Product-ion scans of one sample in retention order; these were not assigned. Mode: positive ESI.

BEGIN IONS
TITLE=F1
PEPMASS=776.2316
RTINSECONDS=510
73.053 62
91.064 38
149.049 90
167.059 116
223.067 435
224.067 80
225.047 121
239.096 54
267.001 45
281.053 139
282.055 40
285.012 293
286.013 51
287.010 43
297.083 108
299.064 578
300.065 130
301.063 54
341.020 92
355.071 999
356.071 340
357.069 220
358.069 37
359.031 414
360.031 99
361.030 63
371.104 326
372.103 124
373.098 84
415.036 60
429.089 238
430.090 97
431.085 52
445.121 100
446.122 34
503.103 34
END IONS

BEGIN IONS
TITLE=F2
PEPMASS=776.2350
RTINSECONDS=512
73.053 89
91.062 31
149.049 63
167.059 70
223.066 370
224.067 75
225.046 126
239.094 33
267.004 50
281.053 106
282.054 30
285.013 272
286.011 62
297.088 73
298.088 47
299.065 508
300.066 119
301.062 80
341.016 56
343.015 28
355.072 999
356.074 352
357.069 215
358.068 43
359.030 415
360.030 140
361.028 91
371.102 288
372.104 119
373.094 96
415.042 58
429.090 230
430.091 103
431.088 47
445.118 93
446.119 29
END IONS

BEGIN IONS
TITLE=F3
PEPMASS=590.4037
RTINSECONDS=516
587.462 47
587.551 250
588.387 99
588.564 112
588.894 69
590.401 999
END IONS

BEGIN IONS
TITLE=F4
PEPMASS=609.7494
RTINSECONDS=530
117.096 73
175.135 44
233.177 36
331.206 37
429.272 38
609.748 999
END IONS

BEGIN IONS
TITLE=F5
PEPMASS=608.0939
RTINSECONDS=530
117.096 999
313.205 534
605.424 602
606.414 732
END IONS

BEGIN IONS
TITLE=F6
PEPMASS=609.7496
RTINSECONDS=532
115.080 35
117.096 76
175.136 74
186.129 29
313.204 47
389.252 46
609.750 999
END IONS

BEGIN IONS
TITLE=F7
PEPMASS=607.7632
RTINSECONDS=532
175.138 999
313.189 581
447.295 551
467.818 563
563.381 623
605.417 914
END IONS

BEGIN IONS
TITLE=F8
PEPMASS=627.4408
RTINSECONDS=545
117.095 806
175.136 299
186.130 349
223.068 212
233.166 229
355.076 296
624.033 999
625.047 207
625.314 205
END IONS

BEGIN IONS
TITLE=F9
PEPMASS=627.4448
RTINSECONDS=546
81.035 250
117.094 346
175.136 452
285.014 243
313.201 200
331.214 250
355.068 431
371.244 186
389.253 203
563.377 198
624.035 999
END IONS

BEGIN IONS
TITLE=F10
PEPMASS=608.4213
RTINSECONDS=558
608.419 999
END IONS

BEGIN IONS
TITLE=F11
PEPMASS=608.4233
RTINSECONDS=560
605.410 73
608.422 999
END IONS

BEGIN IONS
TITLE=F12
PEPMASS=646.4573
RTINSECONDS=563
117.097 999
175.136 657
233.179 441
313.204 600
389.261 581
441.292 450
608.415 436
END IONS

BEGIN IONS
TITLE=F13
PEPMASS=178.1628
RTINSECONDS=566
91.060 50
134.099 87
148.116 125
149.124 999
150.128 65
178.163 720
END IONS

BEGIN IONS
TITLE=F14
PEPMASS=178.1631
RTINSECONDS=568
91.064 44
134.100 79
148.116 164
149.125 999
178.164 572
END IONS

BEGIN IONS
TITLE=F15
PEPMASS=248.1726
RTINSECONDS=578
83.065 67
107.065 48
124.092 999
125.094 131
148.091 295
149.094 30
165.117 75
189.117 50
END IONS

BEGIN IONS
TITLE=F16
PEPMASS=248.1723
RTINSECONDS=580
83.067 25
107.065 57
124.092 999
125.092 103
148.091 224
165.118 86
189.117 21
END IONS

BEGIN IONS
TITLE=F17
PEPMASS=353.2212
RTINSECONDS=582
124.092 205
148.092 431
149.096 48
172.092 42
230.144 999
231.145 158
END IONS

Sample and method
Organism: Staphylococcus aureus
MS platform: maXis
Preparation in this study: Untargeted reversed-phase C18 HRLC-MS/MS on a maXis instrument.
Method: RP-C18 untargeted LC-MS/MS, maXis
Medium: RPMI
Study: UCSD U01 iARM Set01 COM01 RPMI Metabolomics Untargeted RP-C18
